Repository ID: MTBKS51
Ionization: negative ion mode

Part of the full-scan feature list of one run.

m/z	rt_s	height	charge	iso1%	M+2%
114.939	378	9.1e0	-	-	-
118.993	378	7.0e0	-	-	-
521.313	379	1.7e1	-	-	-
173.873	379	1.1e1	-	-	-
229.014	379	5.1e0	-	-	-
103.919	379	1.2e1	-	-	-
113.026	379	4.1e0	-	-	-
675.266	380	2.3e1	-	-	-
751.371	380	6.1e0	-	-	-
162.980	381	1.1e1	-	-	-
112.982	381	8.1e0	-	-	-
179.106	382	3.9e1	-	-	-
641.107	382	3.8e1	-	-	-
133.011	382	7.6e0	-	-	-
206.972	382	1.9e1	-	-	-
223.098	382	1.8e1	-	-	-
642.133	383	1.5e1	-	-	-
145.934	383	1.2e1	-	-	-
123.902	383	7.1e0	-	-	-
595.109	384	1.6e1	-	-	-
112.982	384	8.1e0	-	-	-
125.931	384	7.7e0	-	-	-
113.026	384	4.1e0	-	-	-
617.260	385	3.9e1	-	-	-
642.096	385	1.2e1	-	-	-
160.844	385	5.1e0	-	-	-
117.930	386	1.7e1	-	-	-
127.875	386	6.1e0	-	-	-
127.870	387	9.1e0	-	-	-
219.858	387	3.0e0	-	-	-
146.939	388	1.6e1	-	-	-
183.011	388	1.1e1	-	-	-
102.951	388	3.0e1	-	-	-
173.870	388	9.1e0	-	-	-
621.321	388	5.1e0	-	-	-
150.917	388	5.1e0	-	-	-
125.905	388	4.9e0	-	-	-
623.202	389	2.8e1	-	-	-
561.341	389	1.3e1	-	-	-
144.925	390	1.4e1	-	-	-
262.858	390	1.0e1	-	-	-
623.189	390	2.7e1	-	-	-
100.932	391	1.7e1	-	-	-
352.854	391	5.2e0	-	-	-
162.983	391	1.4e1	-	-	-
123.903	391	8.1e0	-	-	-
492.112	392	1.6e1	-	-	-
145.931	392	1.3e1	-	-	-
190.931	392	1.2e1	-	-	-
471.188	393	3.2e1	-	-	-
127.875	394	1.0e1	-	-	-
603.340	395	3.7e1	-	-	-
115.923	395	2.7e1	-	-	-
125.875	395	1.9e1	-	-	-
561.323	395	1.4e1	-	-	-
114.931	395	6.1e0	-	-	-
144.916	396	5.6e0	-	-	-
152.900	396	3.0e0	-	-	-
101.937	396	9.1e0	-	-	-
678.132	396	8.1e0	-	-	-
134.892	397	1.0e1	-	-	-
605.346	397	1.8e1	-	-	-
117.929	397	1.2e1	-	-	-
223.100	398	5.1e0	-	-	-
225.110	398	8.1e0	-	-	-
187.856	398	5.1e0	-	-	-
262.861	399	1.1e1	-	-	-
187.978	399	5.7e0	-	-	-
162.981	399	1.4e1	-	-	-
117.934	400	1.6e1	-	-	-
206.975	400	1.8e1	-	-	-
178.972	400	1.0e1	-	-	-
135.902	400	7.7e0	-	-	-
127.871	401	1.2e1	-	-	-
506.121	401	2.9e1	-	-	-
134.987	401	1.3e1	-	-	-
645.257	402	1.4e1	-	-	-
605.357	402	1.0e1	-	-	-
448.070	402	7.1e0	-	-	-
745.214	402	6.1e0	-	-	-
534.068	402	2.4e1	1	46	-
661.264	402	4.1e0	-	-	-
103.922	403	2.0e1	-	-	-
604.336	403	1.6e1	-	-	-
476.124	403	4.1e0	-	-	-
172.868	403	1.1e1	-	-	-
123.904	403	7.1e0	-	-	-
448.070	403	7.1e0	-	-	-
100.932	404	1.8e1	-	-	-
272.789	404	5.1e0	-	-	-
508.131	404	4.1e0	-	-	-
103.919	406	1.5e1	-	-	-
123.910	406	7.1e0	-	-	-
135.899	406	5.1e0	-	-	-
104.931	406	3.0e0	-	-	-
114.939	407	8.2e0	-	-	-
215.872	407	6.1e0	-	-	-
117.928	407	1.4e1	-	-	-
178.974	408	9.7e0	-	-	-
100.936	408	2.2e1	-	-	-
158.887	408	3.0e0	-	-	-
144.924	410	1.0e1	-	-	-
206.975	411	2.6e1	-	-	-
118.990	411	6.1e0	-	-	-
137.009	412	4.2e1	-	-	-
173.867	413	1.5e1	-	-	-
127.873	413	1.4e1	-	-	-
134.989	413	1.0e1	-	-	-
102.949	413	3.1e1	-	-	-
115.922	414	2.4e1	-	-	-
178.979	414	1.1e1	-	-	-
492.121	414	4.1e0	-	-	-
161.892	414	3.0e0	-	-	-
144.920	415	1.4e1	-	-	-
171.883	415	4.1e0	-	-	-
263.875	415	5.1e0	-	-	-
535.289	416	9.1e0	-	-	-
117.926	417	1.8e1	-	-	-
217.863	417	1.1e1	-	-	-
158.896	417	4.1e0	-	-	-
152.898	417	6.1e0	-	-	-
145.933	418	1.8e1	-	-	-
114.938	418	1.2e1	-	-	-
206.973	419	1.8e1	-	-	-
145.926	419	1.2e1	-	-	-
161.870	419	3.0e0	-	-	-
178.980	420	9.1e0	-	-	-
172.874	420	7.1e0	-	-	-
125.875	420	2.2e1	-	-	-
162.984	420	1.4e1	-	-	-
262.860	421	1.3e1	-	-	-
100.929	421	1.8e1	-	-	-
122.899	421	7.1e0	-	-	-
229.024	422	7.1e0	-	-	-
171.868	422	4.1e0	-	-	-
134.987	423	1.1e1	-	-	-
123.903	423	9.1e0	-	-	-
103.922	423	1.4e1	-	-	-
190.929	424	1.2e1	-	-	-
611.125	424	3.5e0	-	-	-
146.944	424	1.6e1	-	-	-
114.941	425	1.1e1	-	-	-
352.851	425	5.0e0	-	-	-
218.864	426	1.1e1	-	-	-
125.872	427	1.6e1	-	-	-
134.985	427	9.5e0	-	-	-
614.263	428	1.3e1	-	-	-
101.940	428	9.3e0	-	-	-
145.933	428	2.1e1	-	-	-
178.975	428	1.1e1	-	-	-
155.876	428	5.1e0	-	-	-
137.011	430	3.7e1	-	-	-
112.986	431	6.5e0	-	-	-
547.355	432	9.1e0	-	-	-
135.905	432	7.1e0	-	-	-
164.849	432	3.0e0	-	-	-
178.980	433	1.3e1	-	-	-
603.310	433	7.1e0	-	-	-
125.925	434	1.2e1	-	-	-
218.875	434	1.0e1	-	-	-
114.932	435	8.4e0	-	-	-
137.900	435	3.0e0	-	-	-
125.871	435	1.5e1	-	-	-
117.928	436	1.9e1	-	-	-
235.933	436	7.1e0	-	-	-
200.853	436	3.0e0	-	-	-
206.973	436	2.0e1	-	-	-
135.899	436	7.3e0	-	-	-
178.836	436	4.1e0	-	-	-
125.875	437	2.2e1	-	-	-
125.933	437	7.1e0	-	-	-
159.865	437	5.1e0	-	-	-
352.851	438	8.1e0	-	-	-
123.901	439	8.1e0	-	-	-
216.850	439	6.1e0	-	-	-
242.175	439	3.8e1	-	-	-
145.929	439	1.2e1	-	-	-
160.845	439	7.1e0	-	-	-
577.279	439	4.1e0	-	-	-
134.897	440	1.2e1	-	-	-
127.870	441	1.5e1	-	-	-
173.869	441	1.2e1	-	-	-
477.112	441	7.1e0	-	-	-
104.929	441	6.1e0	-	-	-
125.876	442	2.3e1	-	-	-
458.144	443	1.6e1	-	-	-
206.973	443	2.1e1	-	-	-
146.937	443	1.8e1	-	-	-
229.020	443	4.1e0	-	-	-
135.900	444	9.1e0	-	-	-
137.008	444	3.7e1	-	-	-
115.920	444	3.0e1	-	-	-
144.921	445	1.0e1	-	-	-
134.893	445	9.4e0	-	-	-
225.897	445	6.1e0	-	-	-
100.932	445	2.7e1	-	-	-
144.925	445	1.1e1	-	-	-
122.893	445	7.1e0	-	-	-
118.926	446	5.1e0	-	-	-
159.866	446	6.1e0	-	-	-
